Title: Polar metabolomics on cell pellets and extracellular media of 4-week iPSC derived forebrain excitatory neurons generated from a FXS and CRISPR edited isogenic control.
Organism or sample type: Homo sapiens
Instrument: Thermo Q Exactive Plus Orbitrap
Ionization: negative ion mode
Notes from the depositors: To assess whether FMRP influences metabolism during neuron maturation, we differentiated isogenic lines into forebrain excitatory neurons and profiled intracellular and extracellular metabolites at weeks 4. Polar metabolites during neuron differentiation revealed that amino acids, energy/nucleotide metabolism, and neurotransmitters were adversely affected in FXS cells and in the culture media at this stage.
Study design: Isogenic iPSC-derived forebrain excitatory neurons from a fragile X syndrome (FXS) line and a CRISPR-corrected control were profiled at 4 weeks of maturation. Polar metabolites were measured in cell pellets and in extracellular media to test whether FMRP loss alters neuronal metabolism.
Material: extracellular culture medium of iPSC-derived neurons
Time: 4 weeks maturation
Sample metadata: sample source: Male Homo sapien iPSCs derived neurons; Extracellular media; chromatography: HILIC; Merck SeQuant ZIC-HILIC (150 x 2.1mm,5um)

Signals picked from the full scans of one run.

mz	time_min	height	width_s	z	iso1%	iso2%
186.078	1.32	1.3e6	33	1	12	7
107.043	1.32	1.2e6	62	-	-	-
147.067	1.32	1.1e6	39	-	-	-
107.024	1.32	1.1e6	39	-	-	-
163.062	1.32	1.1e6	89	1	10	7
124.051	1.32	1.1e6	100	-	-	-
162.066	1.32	9.8e5	39	1	7	12
175.062	1.32	9.6e5	38	1	9	-
198.078	1.32	9.1e5	29	1	12	-
144.056	1.32	9.1e5	39	1	10	34
95.024	1.32	8.6e5	100	-	-	-
136.051	1.46	1.2e6	50	-	-	-
94.979	1.56	1.8e6	28	-	-	-
94.979	1.76	1.8e6	33	-	-	-
83.024	1.80	4.1e6	19	-	-	-
166.054	1.80	1.1e6	39	-	-	-
106.040	1.90	1.6e7	9	-	-	-
91.029	1.90	2.3e6	25	-	-	-
265.148	1.90	2.2e6	9	1	13	4
447.135	1.95	1.3e6	7	1	21	-
251.202	1.95	1.2e6	9	1	17	-
225.186	2.00	1.2e6	7	1	15	-
227.201	2.02	9.1e5	13	1	15	-
199.170	2.05	1.4e6	9	1	11	-
171.138	2.09	1.9e6	10	1	10	-
78.958	2.09	1.2e6	4	-	-	-
937.267	2.12	2.3e7	10	1	44	12
107.035	2.12	6.0e6	6	-	-	-
134.046	2.12	5.8e6	10	1	5	-
117.033	2.12	1.6e6	10	-	-	-
174.980	2.12	1.5e6	10	-	-	-
233.561	2.12	1.2e6	10	2	25	-
104.143	2.12	9.4e5	10	-	-	-
499.110	2.12	9.2e5	7	-	-	-
468.129	2.12	6.2e8	10	1	22	4
107.035	2.16	7.1e6	7	-	-	-
157.122	2.16	2.4e6	11	-	-	-
82.028	2.16	2.2e6	118	-	-	-
99.019	2.16	1.4e6	74	-	-	-
406.174	2.21	9.1e5	9	1	22	-
143.107	2.23	2.8e7	9	1	9	-
87.044	2.26	1.2e6	13	-	-	-
234.113	2.28	1.5e6	7	1	12	-
109.039	2.30	5.1e6	27	-	-	-
91.029	2.30	2.9e6	33	-	-	-
123.055	2.30	1.4e6	20	-	-	-
136.051	2.30	1.3e6	20	1	9	-
133.051	2.30	1.1e6	34	-	-	-
122.035	2.30	1.1e6	21	-	-	-
107.024	2.30	1.1e6	21	-	-	-
132.056	2.33	3.4e6	24	-	-	-
120.056	2.33	1.5e6	21	1	8	-
200.129	2.35	9.2e5	9	-	-	-
307.134	2.38	3.3e6	7	1	14	5
105.045	2.38	1.4e6	14	1	8	-
130.040	2.38	1.3e6	17	-	-	-
129.055	2.47	1.0e8	7	1	7	1
242.566	2.47	3.5e6	5	2	18	-
337.116	2.47	2.4e6	5	1	15	2
87.044	2.47	9.6e5	7	-	-	-
486.140	2.48	7.2e6	6	1	20	4
172.991	2.50	1.7e6	14	1	7	5
106.040	2.54	1.2e7	4	-	-	-
135.044	2.54	1.5e6	21	1	9	-
797.183	2.62	3.1e6	33	1	35	9
398.087	2.64	6.2e7	43	1	15	2
94.979	2.64	1.7e6	20	-	-	-
204.089	2.73	3.3e6	29	-	-	-
107.035	2.76	4.4e6	7	-	-	-
132.056	2.76	2.3e6	10	-	-	-
92.024	2.78	1.0e6	6	-	-	-
115.039	2.88	8.0e6	20	1	6	-
106.040	2.93	1.7e7	10	1	5	-
107.035	2.93	6.7e6	7	-	-	-
132.056	2.93	3.5e6	9	-	-	-
91.029	2.93	2.1e6	7	-	-	-
130.040	2.93	1.6e6	7	1	9	-
105.045	2.93	1.4e6	10	-	-	-
121.051	2.93	1.3e6	9	-	-	-
136.051	2.93	1.1e6	4	-	-	-
122.035	2.93	9.2e5	10	-	-	-
94.979	2.97	1.8e6	14	-	-	-
194.104	2.97	1.2e6	17	1	9	-
222.099	3.00	2.2e6	17	1	9	-
353.049	3.14	1.8e7	15	1	21	4
101.060	3.14	4.9e6	27	1	6	-
136.051	3.26	9.0e5	10	1	8	-
117.055	3.28	9.8e5	22	1	6	-
188.092	3.31	1.2e6	23	1	9	-
106.040	3.36	1.7e7	16	-	-	-
107.035	3.36	7.2e6	36	-	-	-
83.024	3.36	5.0e6	39	-	-	-
183.066	3.38	1.2e6	13	1	8	-
468.130	3.46	1.0e6	3	1	18	-
106.040	3.55	1.3e7	12	-	-	-
87.044	3.57	7.5e6	7	1	5	-
134.046	3.60	9.0e5	17	-	-	-
168.066	3.69	2.3e6	14	1	10	-
174.076	3.76	2.5e6	23	1	8	-
83.024	3.79	9.2e6	6	1	4	-
150.066	3.79	2.2e6	23	1	8	-
149.046	3.79	1.1e6	16	-	-	-
119.024	3.79	9.4e5	22	-	-	-
137.035	3.79	9.3e5	29	-	-	-
106.040	3.81	3.8e7	13	1	5	2
107.035	3.81	1.4e7	11	1	5	-
109.040	3.81	8.2e6	26	1	6	-
132.056	3.81	7.5e6	26	1	9	2
145.051	3.81	6.9e6	22	1	7	4
91.029	3.81	5.2e6	26	1	6	-
131.035	3.81	4.5e6	20	1	7	19
130.040	3.81	3.6e6	22	1	8	9
120.056	3.81	3.5e6	26	1	6	4
118.040	3.81	3.4e6	26	1	6	-
134.035	3.81	3.3e6	23	1	6	3
148.051	3.81	3.3e6	22	1	6	-
157.051	3.81	3.2e6	26	1	8	-
105.045	3.81	3.2e6	26	1	7	65
171.067	3.81	3.1e6	26	1	11	4
82.028	3.81	3.0e6	17	1	4	12
92.024	3.81	2.8e6	22	-	-	-
121.051	3.81	2.7e6	23	1	5	-
122.035	3.81	2.6e6	20	1	4	6
123.055	3.81	2.5e6	26	1	6	-
133.051	3.81	2.5e6	23	1	6	-
136.051	3.81	2.5e6	26	1	7	-
159.067	3.81	2.3e6	22	1	8	-
163.062	3.81	2.1e6	22	1	7	6
124.051	3.81	2.0e6	22	-	-	-
107.024	3.81	2.0e6	20	1	5	-
186.078	3.81	1.9e6	26	1	9	9
147.067	3.81	1.8e6	23	1	11	10
90.008	3.81	1.8e6	14	-	-	-
99.019	3.81	1.8e6	23	-	-	-
82.040	3.81	1.7e6	19	-	-	-
175.062	3.81	1.6e6	26	1	7	-
81.044	3.81	1.6e6	30	-	-	-
110.035	3.81	1.5e6	23	-	-	-
162.066	3.81	1.4e6	26	1	11	10
93.008	3.81	1.4e6	22	-	-	-
144.056	3.81	1.4e6	26	1	8	36
95.024	3.81	1.3e6	20	-	-	-
172.062	3.81	1.3e6	26	1	9	-
198.078	3.81	1.3e6	26	1	12	-
86.023	3.81	1.3e6	26	-	-	-
146.071	3.81	1.3e6	26	-	-	-
108.019	3.81	1.2e6	20	-	-	-
189.078	3.81	1.2e6	23	-	-	-
173.046	3.81	1.2e6	22	-	-	-
177.077	3.81	1.2e6	22	-	-	-
121.040	3.81	1.2e6	29	-	-	-
138.066	3.81	1.1e6	22	-	-	-
173.082	3.81	1.1e6	23	-	-	-
160.051	3.81	1.1e6	20	-	-	-
98.023	3.81	1.1e6	32	-	-	-
146.035	3.81	1.1e6	22	-	-	-
187.062	3.81	1.1e6	26	-	-	-
114.018	3.81	1.0e6	22	-	-	-
161.046	3.81	1.0e6	14	-	-	-
125.035	3.81	9.7e5	24	-	-	-
111.055	3.81	9.7e5	29	-	-	-
202.073	3.81	9.7e5	26	-	-	-
108.055	3.81	9.6e5	26	-	-	-
111.019	3.81	9.5e5	24	-	-	-
116.024	3.81	9.3e5	22	-	-	-
96.055	3.81	8.7e5	23	-	-	-
213.089	3.81	8.7e5	26	1	15	26
210.078	3.81	8.4e5	26	-	-	-
83.024	3.86	5.6e6	10	-	-	-
106.040	3.96	1.9e7	6	-	-	-
107.035	3.96	7.4e6	16	-	-	-
134.046	4.13	8.7e5	51	-	-	-
106.040	4.17	1.3e7	6	-	-	-
166.053	4.17	1.2e6	165	-	-	-
218.103	4.42	4.3e6	22	1	10	-
94.979	4.46	3.1e6	91	-	-	-
136.051	4.46	1.1e6	22	1	7	-
91.029	4.54	2.3e6	16	-	-	-
111.019	4.73	1.8e6	14	1	5	-
306.058	4.73	9.3e5	16	1	13	-
147.044	4.75	6.9e6	7	-	-	-
408.142	4.75	6.1e6	11	1	18	3
243.062	4.75	4.7e6	13	1	9	2
279.039	4.75	1.9e6	12	1	10	3
237.124	4.75	9.7e5	27	-	-	-
416.098	4.78	1.8e6	27	1	16	3
180.066	4.78	1.2e6	14	-	-	-
164.071	4.80	1.8e8	13	1	10	-
351.133	4.80	2.5e6	13	1	18	2
220.101	4.85	1.0e6	82	-	-	-
132.056	4.87	5.6e6	4	-	-	-
109.039	4.87	5.3e6	23	1	6	-
145.051	4.87	5.0e6	6	1	7	4
83.024	4.87	4.1e6	7	1	4	-
91.029	4.87	3.3e6	6	-	-	-
131.035	4.87	2.9e6	6	-	-	-
120.056	4.87	2.4e6	6	-	-	-
118.040	4.87	2.3e6	6	1	7	-
157.051	4.87	2.2e6	6	1	8	-
130.040	4.87	2.1e6	6	-	-	-
134.035	4.87	2.0e6	14	1	6	-
171.067	4.87	2.0e6	6	1	12	-
133.051	4.87	1.8e6	6	-	-	-
122.035	4.87	1.7e6	6	-	-	-
136.051	4.87	1.7e6	11	-	-	-
159.067	4.87	1.5e6	6	1	10	-
186.078	4.87	1.4e6	6	1	13	12
147.067	4.87	1.4e6	6	-	-	-
175.062	4.87	1.3e6	6	-	-	-
107.024	4.87	1.1e6	6	-	-	-
114.055	4.87	1.1e6	39	-	-	-
162.067	4.87	1.1e6	6	-	-	-
81.044	4.87	1.1e6	26	-	-	-
90.008	4.87	1.1e6	6	-	-	-
189.077	4.87	9.5e5	6	-	-	-
146.071	4.87	8.9e5	6	-	-	-
172.062	4.87	8.6e5	6	-	-	-
328.046	4.92	1.9e6	14	-	-	-
338.037	4.92	1.3e6	21	-	-	-
89.023	4.94	4.6e6	6	-	-	-
135.030	4.99	8.6e6	14	1	6	-
107.035	5.01	6.1e6	14	-	-	-
83.024	5.01	4.4e6	17	-	-	-
91.029	5.01	2.5e6	19	-	-	-
92.024	5.01	2.1e6	19	1	4	-
136.051	5.01	1.4e6	14	1	6	-
82.040	5.01	1.1e6	23	-	-	-
89.023	5.06	1.4e7	7	-	-	-
166.053	5.08	9.5e5	9	-	-	-
172.957	5.11	8.7e5	75	-	-	-
94.979	5.13	4.1e6	51	-	-	-
103.039	5.16	3.7e6	9	-	-	-
166.053	5.16	9.3e5	19	-	-	-
89.023	5.18	1.4e7	12	-	-	-
146.965	5.20	1.6e6	9	-	-	-
131.090	5.25	1.7e6	13	1	3	-
106.040	5.28	9.6e6	7	-	-	-
105.045	5.28	9.3e5	10	-	-	-
196.072	5.32	3.2e6	11	1	9	-
434.172	5.37	2.3e6	14	-	-	-
107.035	5.44	4.6e6	11	-	-	-
83.024	5.44	3.4e6	4	-	-	-
129.038	5.44	1.5e6	7	-	-	-
122.975	5.44	1.4e6	7	-	-	-
105.045	5.44	8.8e5	13	-	-	-
94.979	5.46	3.9e6	6	-	-	-
130.086	5.49	1.4e8	6	-	-	-
128.034	5.49	3.3e7	8	-	-	-
237.115	5.49	8.8e5	13	-	-	-
237.072	5.49	8.7e5	12	-	-	-
79.955	5.51	3.5e6	11	-	-	-
114.055	5.51	1.2e6	11	-	-	-
259.073	5.51	1.1e6	29	-	-	-
237.091	5.53	5.6e8	15	1	8	4
475.191	5.53	4.6e7	13	1	19	8
238.090	5.53	2.6e6	16	-	-	-
235.076	5.53	1.8e6	3	-	-	-
129.038	5.56	2.1e6	6	-	-	-
237.101	5.56	1.9e6	17	-	-	-
236.974	5.58	9.3e5	17	-	-	-
130.086	5.61	2.0e8	11	1	0	-
131.090	5.61	1.3e7	17	1	3	-
91.029	5.61	2.7e6	20	-	-	-
120.056	5.61	1.7e6	6	-	-	-
148.043	5.61	1.2e6	4	-	-	-
237.118	5.61	9.1e5	11	-	-	-
79.955	5.63	2.4e6	6	-	-	-
164.071	5.68	1.5e6	28	-	-	-
106.040	5.70	1.7e7	11	-	-	-
107.035	5.70	7.5e6	8	-	-	-
83.024	5.70	3.0e6	4	-	-	-
131.035	5.70	2.1e6	10	-	-	-
105.045	5.70	1.7e6	8	-	-	-
157.051	5.70	1.5e6	10	-	-	-
130.040	5.70	1.4e6	7	-	-	-
136.051	5.70	1.2e6	11	-	-	-
159.067	5.70	1.2e6	8	-	-	-
148.043	5.72	5.3e6	14	1	16	5
203.082	5.77	2.8e7	14	1	12	-
89.023	5.77	1.7e6	6	-	-	-
94.979	5.79	5.4e6	25	-	-	-
497.173	5.82	3.2e6	11	1	19	10
411.057	5.82	2.2e6	10	1	13	10
186.113	5.89	2.4e6	22	-	-	-
89.023	5.89	1.7e6	33	-	-	-
146.045	5.89	1.6e6	13	1	6	-
230.103	5.89	1.9e6	20	-	-	-
145.051	5.96	2.3e6	10	-	-	-
243.062	6.10	9.5e5	13	1	11	-
106.040	6.18	1.1e7	10	-	-	-
166.053	6.20	1.0e6	90	-	-	-
151.025	6.23	1.5e7	16	1	5	2
136.051	6.23	1.0e6	7	-	-	-
91.029	6.30	2.1e6	33	1	6	-
107.035	6.32	6.1e6	24	-	-	-
132.056	6.32	2.9e6	34	-	-	-
107.024	6.32	8.7e5	23	-	-	-
81.044	6.34	9.2e5	22	-	-	-
116.075	6.34	8.7e5	11	-	-	-
83.024	6.37	3.3e6	20	-	-	-
91.029	6.37	2.2e6	4	-	-	-
116.071	6.39	1.4e8	14	1	6	-
89.023	6.49	1.5e6	10	-	-	-
306.120	6.53	3.5e6	14	-	-	-
340.104	6.53	2.0e6	15	-	-	-
132.056	6.56	3.5e6	6	-	-	-
83.024	6.56	3.1e6	6	-	-	-
136.051	6.56	1.4e6	10	-	-	-
186.078	6.56	1.1e6	7	-	-	-
107.035	6.58	6.8e6	7	-	-	-
109.040	6.58	4.0e6	36	-	-	-
91.029	6.58	2.4e6	14	-	-	-
76.969	6.58	1.2e6	96	-	-	-
94.979	6.60	8.3e6	54	-	-	-
105.018	6.60	1.4e6	13	-	-	-
114.055	6.63	1.6e8	13	1	6	-
202.048	6.65	1.2e6	20	1	11	-
293.176	6.65	9.4e5	30	1	20	3
180.066	6.70	3.3e7	13	1	10	1
383.123	6.72	4.8e6	10	1	18	2
83.024	6.72	3.6e6	11	-	-	-
91.029	6.72	2.3e6	6	1	7	-
354.032	6.72	2.2e6	12	1	15	7
82.029	6.72	1.7e6	29	-	-	-
220.101	6.72	1.3e6	30	1	17	-
136.051	6.72	1.2e6	7	-	-	-
82.040	6.72	9.8e5	13	-	-	-
108.019	6.72	8.6e5	13	-	-	-
216.088	6.75	9.3e5	29	-	-	-
91.029	6.82	2.3e6	9	-	-	-
118.040	6.82	1.6e6	26	1	6	-
157.051	6.82	1.5e6	26	-	-	-
130.040	6.82	1.4e6	14	-	-	-
89.023	6.82	1.3e6	23	-	-	-
172.097	6.89	1.0e6	29	-	-	-
106.040	6.96	1.4e7	4	1	5	-
107.035	6.96	6.7e6	21	-	-	-
109.040	6.96	4.5e6	27	-	-	-
83.024	6.96	4.1e6	14	-	-	-
145.051	6.96	3.5e6	27	1	8	-
91.029	6.96	2.6e6	9	-	-	-
172.957	6.96	2.1e6	71	-	-	-
131.035	6.96	1.9e6	26	1	7	-
92.024	6.96	1.8e6	14	-	-	-
148.051	6.96	1.7e6	27	1	7	-
122.035	6.96	1.6e6	27	-	-	-
134.035	6.96	1.5e6	27	-	-	-
136.051	6.96	1.3e6	9	-	-	-
133.051	6.96	1.2e6	27	-	-	-
163.062	6.96	1.2e6	27	-	-	-
123.055	6.96	1.2e6	29	-	-	-
81.044	6.96	1.2e6	37	-	-	-
159.067	6.96	1.1e6	27	-	-	-
90.008	6.96	9.5e5	26	-	-	-
107.024	6.96	9.2e5	27	-	-	-
120.056	6.98	1.4e6	27	-	-	-
171.067	6.98	1.4e6	26	-	-	-
130.040	6.98	1.3e6	11	1	8	10
132.056	7.01	3.4e6	23	-	-	-
105.045	7.01	1.3e6	27	-	-	-
186.078	7.01	9.2e5	26	-	-	-
132.056	7.08	3.1e6	4	-	-	-
80.916	7.18	8.6e5	14	-	-	-
135.029	7.25	3.3e7	9	1	4	-
165.040	7.25	8.7e6	10	1	6	-
75.007	7.27	8.5e5	57	-	-	-
208.934	7.30	4.6e6	19	-	-	-
210.931	7.30	1.9e6	19	-	-	-
239.004	7.30	1.4e6	7	1	1	3
292.104	7.32	2.1e7	9	1	13	2
286.912	7.32	1.8e6	16	-	-	-
312.909	7.32	1.3e6	13	1	24	41
288.910	7.32	8.6e5	13	-	-	-
220.101	7.37	1.1e6	13	-	-	-
94.924	7.39	2.3e6	16	-	-	-
232.925	7.39	1.8e6	13	-	-	-
198.954	7.39	1.3e6	12	-	-	-
258.921	7.40	8.6e5	13	-	-	-
96.969	7.42	5.0e6	14	-	-	-
92.927	7.42	3.1e6	16	-	-	-
130.888	7.44	4.0e6	14	1	12	42
128.891	7.44	3.5e6	13	1	13	-
98.966	7.44	2.0e6	16	-	-	-
217.048	7.46	1.1e7	13	1	7	34
285.046	7.46	3.4e6	12	1	5	2
181.071	7.46	2.1e6	19	1	7	-
129.018	7.46	2.0e6	10	1	6	-
89.023	7.46	1.7e6	40	-	-	-
330.919	7.46	1.2e6	13	1	25	-
379.115	7.46	1.2e6	6	1	16	2
142.050	7.46	9.5e5	27	-	-	-
132.056	7.51	3.9e6	20	-	-	-
131.035	7.51	2.4e6	23	1	7	-
118.040	7.51	1.7e6	22	-	-	-
130.040	7.51	1.7e6	23	-	-	-
133.051	7.51	1.6e6	29	-	-	-
136.051	7.51	1.5e6	26	-	-	-
122.035	7.51	1.5e6	24	-	-	-
90.008	7.51	1.1e6	22	-	-	-
175.062	7.51	1.1e6	27	1	6	-
